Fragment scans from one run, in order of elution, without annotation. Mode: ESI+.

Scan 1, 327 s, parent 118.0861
102.6335,6
118.0856,100

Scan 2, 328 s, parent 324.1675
103.0608,54
115.0773,70
123.0811,67
143.0572,49
151.0700,44
157.0599,48
170.0706,56
170.9532,43
172.0832,72
176.0751,68
177.0869,56
207.0992,62
242.1062,76
243.0987,51
252.1909,61
261.1625,48
266.1075,72
283.0371,52
296.1282,52
303.1446,100
307.2113,63
309.1447,68

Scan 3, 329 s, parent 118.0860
100.9966,17
118.0853,100

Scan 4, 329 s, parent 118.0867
118.0872,100
118.1515,2

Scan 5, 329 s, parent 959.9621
226.1780,33
269.0700,30
338.1672,42
359.3145,50
365.2247,42
378.1593,37
398.1956,35
457.2023,34
460.8524,39
465.2371,39
489.8759,35
533.4117,36
613.3245,49
698.3087,36
715.9064,30
728.3480,30
790.4306,32
807.7386,41
853.0709,34
873.1204,34
957.6146,32
959.9611,100

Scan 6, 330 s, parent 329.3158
135.1141,81
147.1159,56
149.0581,71
149.0827,46
149.1022,100
161.1304,54
173.1148,80
187.1491,62
235.1752,34
241.2008,44
243.1405,100
253.1864,58
268.2675,62
277.2181,53
278.2283,59
294.1952,80
295.2210,68
296.2309,49
311.1859,49
312.1475,59
312.9030,43
313.2372,56

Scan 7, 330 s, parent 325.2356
99.0482,52
101.0585,50
140.0675,46
142.9360,40
151.1115,35
179.1218,35
208.1677,55
241.0033,43
247.1120,17
264.9576,28
268.2652,100
276.9102,35
289.2109,34
307.1870,29
309.1727,36
309.2111,40
316.1219,34
325.2351,43

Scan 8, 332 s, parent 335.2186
98.1047,88
139.1468,13
148.0771,49
150.0577,51
152.0980,56
244.9044,81
259.0434,100
263.0776,79
265.1421,74
277.0988,24
278.8986,50
281.2474,25
299.2564,49
301.0956,57
310.9089,68
333.2863,75

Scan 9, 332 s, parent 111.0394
79.0199,80
88.0226,100
97.0266,86
100.8887,27
108.0068,62

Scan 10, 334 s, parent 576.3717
137.0931,33
149.1313,32
194.9358,33
231.1350,31
246.1379,34
293.2106,41
309.1972,59
323.1340,47
337.1120,100
338.1124,35
365.1981,36
377.2746,55
383.1161,41
405.2520,35
412.8793,34
425.3037,40
426.2471,36
493.3007,36
509.0592,36
518.9520,45
528.1996,47
541.3196,31

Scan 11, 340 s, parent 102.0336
88.0243,100
94.0056,18
97.0248,30

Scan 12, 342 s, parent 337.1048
95.0492,93
202.1568,100
208.1304,27
209.1181,49
216.9667,81
241.9701,59
245.0910,100
247.1681,73
249.9953,51
259.0913,77
285.1145,9
287.2095,76
295.0550,51
295.0857,51
297.1314,86
303.0511,43
321.1394,59
321.2570,79

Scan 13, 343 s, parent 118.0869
91.0530,14
118.0855,100

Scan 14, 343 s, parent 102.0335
84.9592,66
88.0221,100
97.0340,66
100.0319,40

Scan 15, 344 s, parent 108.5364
98.0160,55
98.5109,100

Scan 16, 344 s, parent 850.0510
167.0328,22
187.1490,22
211.0977,24
226.9499,24
247.1305,25
249.1661,30
286.0651,22
321.3317,27
417.0703,22
579.3025,25
593.2468,24
616.0743,26
625.0726,32
670.3058,27
675.9949,28
710.3370,29
715.4326,24
721.1067,24
743.2846,25
790.9779,22
807.9955,100
848.4012,22

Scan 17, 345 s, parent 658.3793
109.1025,63
111.0799,47
171.0962,47
205.1214,50
227.1348,73
230.1718,50
233.9573,46
292.9008,47
318.2567,47
395.2456,56
397.2231,48
415.2315,64
426.2840,50
454.2601,53
456.8240,48
480.2655,47
545.7595,53
559.0662,48
623.3392,100
625.3463,71
643.3558,66
656.8740,46

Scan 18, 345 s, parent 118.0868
117.0649,18
118.0862,100

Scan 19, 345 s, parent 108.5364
90.5264,63
98.5128,100
100.7849,15

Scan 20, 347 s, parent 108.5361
97.5149,37
98.4536,58
98.5081,100
98.6963,38
100.2209,25

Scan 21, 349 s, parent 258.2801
113.0943,49
185.1342,37
186.0903,28
203.1788,50
240.1495,37
240.2758,36
242.2180,33
258.2817,100

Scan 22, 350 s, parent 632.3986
151.0775,92
189.1181,100
214.9105,90
233.1526,70
235.0414,77
290.0098,96
308.1743,65
351.2328,66
385.2675,82
399.1766,66
415.1166,66
415.2463,92
449.2086,80
473.2648,82
482.0803,70
492.7849,66
495.1487,90
499.1823,83
539.2871,66
597.3709,65
611.3332,77
613.3550,68

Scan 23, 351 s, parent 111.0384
75.9091,8
88.0234,92
91.0190,79
92.9427,71
97.0290,99
100.0300,100

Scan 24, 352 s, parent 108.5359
89.5079,41
97.5149,43
98.0170,43
98.5122,100
99.5276,35
101.2545,22

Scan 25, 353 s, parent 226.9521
90.9772,62
95.0861,91
97.0639,52
113.0984,59
149.0634,100
161.9618,58
185.0853,19
209.1873,68
211.1037,76
217.0781,47

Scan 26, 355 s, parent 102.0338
79.0217,100
88.1142,39
90.5226,70
99.5296,92

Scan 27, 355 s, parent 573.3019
155.0150,30
181.0829,36
189.1180,33
209.1069,29
220.9499,26
260.9541,31
286.2404,30
297.2346,26
313.1742,32
313.2745,100
314.2736,25
335.0710,35
357.2528,26
364.2569,30
365.2098,25
367.2147,25
456.7396,30
467.1777,29
499.3242,31
535.3010,26
552.2906,27
557.3853,26

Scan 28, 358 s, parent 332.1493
91.0606,35
137.1327,54
141.0055,30
149.0610,100
150.0626,35
179.1777,36
189.7910,53
207.1221,41
214.9189,38
253.2101,54
255.2562,29
286.1494,20
289.1388,51
290.8835,44
292.8805,21
298.1742,40
300.2064,29
315.1365,26
317.1796,24
330.3315,40

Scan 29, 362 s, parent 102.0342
88.0247,100
88.5233,29
89.4215,35
90.5227,41
97.0276,40
99.5266,47

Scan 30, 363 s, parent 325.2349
159.1280,21
220.9260,25
228.9159,25
251.1975,23
252.0773,19
274.1614,25
281.0041,18
293.2855,16
307.1138,24
309.2354,16
310.3833,22
325.2373,100

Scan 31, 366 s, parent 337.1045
159.1005,28
162.0074,25
163.0770,29
189.1289,31
221.1183,34
231.1291,34
247.1621,32
250.0049,32
255.1389,64
261.1917,31
275.1302,41
277.2975,16
288.8799,28
291.1956,31
295.2670,17
319.2188,33
320.2781,43
320.7123,12
332.2131,41
337.1077,100

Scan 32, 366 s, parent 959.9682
177.9824,47
209.1212,50
235.0992,39
287.0953,44
304.1668,44
309.0715,53
416.7380,50
475.2602,42
489.6606,39
569.8587,39
583.6367,52
627.4016,49
692.0142,41
695.3809,39
741.2979,38
781.2917,41
795.3292,41
851.2145,39
900.5002,50
928.9443,46
956.3730,43
959.9657,100

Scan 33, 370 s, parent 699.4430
137.0931,12
165.1269,14
198.1268,15
201.1632,16
239.1305,18
323.1483,13
337.1883,14
387.2831,13
451.1272,13
453.2197,13
493.0490,19
508.3329,14
511.3463,36
512.3253,14
546.1172,13
553.4915,14
570.4185,12
600.4643,13
605.4323,18
681.5164,17
697.4160,22
699.4437,100

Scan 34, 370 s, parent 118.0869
111.6023,7
118.0870,100

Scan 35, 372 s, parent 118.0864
90.1561,22
118.0866,100

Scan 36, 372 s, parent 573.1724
140.0652,5
173.0705,4
173.1176,5
194.1373,5
197.1180,4
255.1801,5
274.1813,6
292.1667,7
309.2043,4
367.9578,5
381.0995,9
391.0952,5
399.2358,5
443.8020,6
454.2870,4
505.3703,5
533.2375,4
538.3521,5
539.3513,4
541.3682,4
553.0989,6
573.1744,100

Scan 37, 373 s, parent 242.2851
85.1059,98
111.1198,100
113.0604,38
114.9111,40
139.1140,74
218.9862,94

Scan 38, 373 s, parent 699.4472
113.0604,19
137.1304,22
185.1367,17
202.1005,17
236.9714,18
256.2292,17
261.2206,20
288.9272,16
337.2359,16
365.1337,17
436.3123,19
457.4109,21
460.2469,17
511.3510,32
529.3015,20
553.3795,17
633.2961,17
639.3287,17
670.8730,18
681.4282,24
697.4120,20
699.4493,100

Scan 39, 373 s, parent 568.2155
107.0401,8
121.1261,11
141.0977,9
149.0593,100
150.0633,22
193.0866,20
194.0933,7
226.1274,7
265.1109,9
307.0129,8
307.1802,7
341.1028,33
341.1828,8
342.1111,11
365.2895,8
385.1304,7
431.2486,8
436.5158,7
439.1572,8
484.8118,9
516.3470,8
531.1188,8

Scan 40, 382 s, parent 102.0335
79.0199,89
83.0389,100
88.0189,25

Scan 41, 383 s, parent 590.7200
95.0842,46
102.0683,57
133.0862,100
170.9325,43
177.1108,43
186.1199,54
219.1244,47
219.1744,41
247.2082,81
277.1915,40
326.2146,40
381.2817,40
430.7863,47
439.2987,39
491.3996,40
511.3583,40
534.2983,39
555.3499,40
582.8732,45
585.0541,50
585.7179,43
590.7225,54

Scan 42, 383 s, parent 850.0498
102.0663,46
132.9881,43
137.0955,42
155.9815,53
218.0898,54
285.1314,52
313.2197,43
317.1974,40
375.1501,49
391.2288,43
399.2437,39
435.1295,40
437.2678,39
563.2859,48
593.5573,40
727.1523,45
763.3366,39
778.2382,42
806.3609,42
807.9924,100
847.4773,61
848.3514,40

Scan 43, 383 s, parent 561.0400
89.0571,44
125.1052,34
133.0871,100
144.0791,36
146.0929,38
147.0894,37
149.0925,35
205.0303,36
221.1359,41
227.1258,56
245.1378,34
287.1693,38
292.2175,39
317.2060,35
328.2104,51
335.2127,43
351.1914,39
399.7483,38
465.3757,56
482.4049,72
482.4901,36
555.7247,50

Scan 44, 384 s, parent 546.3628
86.1047,52
102.0643,51
121.0670,52
122.0753,64
133.0880,53
163.0730,57
175.0927,51
177.1161,100
233.0856,54
247.2130,54
291.1888,53
317.7039,54
331.2489,68
335.2673,58
343.2127,61
358.9191,54
407.1273,51
441.3052,62
458.7638,52
465.3831,53
469.3154,54
479.1946,82

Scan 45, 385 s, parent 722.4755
89.0665,22
120.0934,25
124.0789,27
175.0927,35
185.1123,21
191.1133,24
247.2080,67
253.1390,22
287.1322,21
291.2328,30
295.6940,22
330.1761,20
336.2617,22
352.7615,26
359.2053,20
408.1667,21
496.3387,25
557.8683,22
603.3907,21
715.9650,21
719.4160,22
722.4789,100

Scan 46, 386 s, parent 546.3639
125.0941,63
131.0716,70
137.0582,53
169.2033,50
175.0821,51
177.1115,98
192.1012,46
215.1405,56
243.1529,53
287.1895,52
291.2363,53
309.1622,47
364.1807,48
369.2247,51
372.1642,100
395.2299,60
410.0646,56
460.3319,48
468.3897,48
469.3928,45
474.2507,59
544.3765,46

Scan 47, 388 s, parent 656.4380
89.0618,22
121.0656,20
124.0844,22
133.0872,29
169.1257,24
177.1145,23
221.1388,23
255.1640,22
267.1657,22
291.2281,37
317.7065,22
330.7434,24
365.1904,20
396.7805,23
467.3262,20
485.3192,25
557.4479,23
575.4150,26
601.7508,22
647.9232,46
650.4115,41
656.4429,100

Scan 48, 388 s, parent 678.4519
89.0618,30
133.0854,34
145.0854,31
187.1137,27
211.1353,26
223.1328,24
264.9381,24
292.1732,24
292.2344,33
331.2425,29
335.9846,26
339.2904,27
349.1861,26
353.3179,25
366.3005,33
371.1906,28
477.1946,26
561.3481,39
661.4061,24
670.4426,33
670.9426,25
678.4501,100

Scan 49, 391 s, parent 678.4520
133.0890,100
171.0994,95
205.1301,73
217.1279,86
254.1586,91
283.3116,73
311.2281,71
336.2582,97
337.1701,70
341.2268,68
344.6764,75
351.2288,70
366.7347,69
397.2245,68
400.2454,77
405.2522,81
437.3427,74
496.2016,81
625.4362,84
640.4501,79
675.4044,80
678.4455,73

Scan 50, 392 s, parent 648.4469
107.0853,54
109.1046,52
119.0890,52
158.1040,52
171.0988,50
175.1189,53
203.1077,51
246.0225,65
261.1594,65
290.1854,62
326.8360,59
379.9010,52
380.0560,54
407.2875,79
409.2437,54
453.3423,54
541.3262,72
578.3941,69
595.3994,82
596.4056,57
613.4069,100
617.3732,54

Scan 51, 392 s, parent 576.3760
171.1009,45
173.1279,28
187.1464,43
189.1140,36
223.1002,33
227.1273,31
255.2117,29
256.9582,29
290.1583,31
326.2217,29
353.2732,27
371.2461,49
372.2393,29
395.4512,27
415.2281,30
416.2363,36
443.6970,28
499.3303,26
525.7808,30
541.3321,100
542.3375,37
559.3906,30

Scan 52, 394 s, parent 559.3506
133.0867,52
163.0827,53
163.1479,54
169.0456,51
185.1150,46
226.9770,43
227.1247,100
246.9588,48
311.1893,43
323.1983,43
354.2378,44
371.2367,68
407.2474,44
415.2233,66
418.9239,51
486.7963,44
509.3641,41
525.3224,46
537.9898,51
539.4525,46
556.3948,57
556.4394,49

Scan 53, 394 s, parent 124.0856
90.5283,58
101.5307,47
124.0871,100

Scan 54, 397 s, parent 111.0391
88.0264,38
90.5245,45
96.5084,15
98.5095,83
99.5130,100
109.0402,32

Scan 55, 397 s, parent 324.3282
131.0852,21
165.0911,17
186.0303,16
228.8948,10
235.2361,16
279.2406,13
279.9220,18
324.3259,100

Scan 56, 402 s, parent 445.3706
94.0730,42
97.9925,46
119.0825,39
172.1119,53
177.1134,46
221.1300,58
223.8045,53
241.1884,44
252.1499,51
309.9597,41
331.2390,69
343.2567,47
383.1790,44
385.1790,48
387.1735,44
391.2444,66
409.3313,100
411.2731,46
412.1161,55
427.3504,58
443.3600,65
445.3678,58

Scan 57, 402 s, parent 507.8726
102.0653,51
117.0885,52
124.0800,51
133.0845,80
144.0767,46
151.1042,59
157.0858,50
163.1175,43
167.0741,49
175.1058,53
177.1108,100
199.1204,57
219.1184,50
282.2551,44
291.2022,43
368.2894,47
441.2800,43
498.1783,54
498.8666,67
499.3326,50
499.3726,44
501.3289,56

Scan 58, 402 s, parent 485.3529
89.0567,92
113.1309,42
120.9882,41
133.0837,100
177.1202,63
188.1049,58
221.1359,54
239.1828,52
257.2483,40
333.1738,67
340.7201,47
363.2669,44
384.2255,45
392.7479,44
393.2498,45
423.3257,43
425.3077,52
476.8464,95
477.3434,44
478.3506,44
479.3256,46
483.3287,47

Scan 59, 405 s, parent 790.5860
124.0844,30
125.1318,23
133.0838,17
177.1130,19
221.1387,17
229.9486,17
247.2431,17
257.1493,16
311.3049,18
315.2916,16
398.8542,19
403.1575,16
404.9037,17
501.3244,17
574.1799,17
654.3795,25
679.3743,22
705.0540,18
754.2731,17
787.8669,19
788.4976,18
790.5856,100

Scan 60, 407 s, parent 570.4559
89.0608,25
125.0940,20
133.0843,47
149.1020,35
177.1113,29
178.1094,23
205.0188,22
227.1656,24
235.8065,34
315.2810,29
487.2434,23
513.7341,30
522.3718,23
523.1718,25
523.7949,23
528.9761,30
552.3036,20
553.4235,100
553.5003,26
554.4306,27
555.4289,26
570.4500,88

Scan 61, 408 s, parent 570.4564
88.0562,34
89.0609,78
105.0685,46
133.0895,72
161.1203,31
177.1127,78
195.1301,29
221.1387,33
271.2560,30
277.2145,31
293.2105,30
312.2984,36
315.2917,30
340.9181,31
350.2791,30
353.2207,30
364.2716,29
533.7375,30
536.9849,32
553.4211,60
554.4377,37
570.4567,100

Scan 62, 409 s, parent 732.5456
121.0976,67
133.0902,62
147.9997,76
165.1626,68
229.1445,62
283.1676,63
312.3090,83
372.8586,67
399.0409,62
425.1847,70
539.3970,60
547.3210,70
584.4050,62
635.4686,62
642.4384,89
654.8884,80
664.4721,68
670.2239,68
694.3533,70
730.3397,61
730.8179,62
732.5383,100

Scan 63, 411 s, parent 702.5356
89.0581,70
123.0767,31
127.1503,34
132.9881,33
184.1425,29
225.9300,35
235.1478,30
279.1566,34
282.2384,28
315.1930,28
339.8913,27
384.2219,28
388.8142,31
499.3415,40
522.4403,30
530.3812,32
543.9776,46
658.5004,34
672.3718,32
682.5703,40
683.4119,34
702.5406,100

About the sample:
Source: Homo sapiens
Instrument: maXis
Sample: method: C18 positive ESI, maXis Q-TOF; material: skin swab, Foot; time: week 1.5; clinical group: healthy; treatment: no beauty products
Study: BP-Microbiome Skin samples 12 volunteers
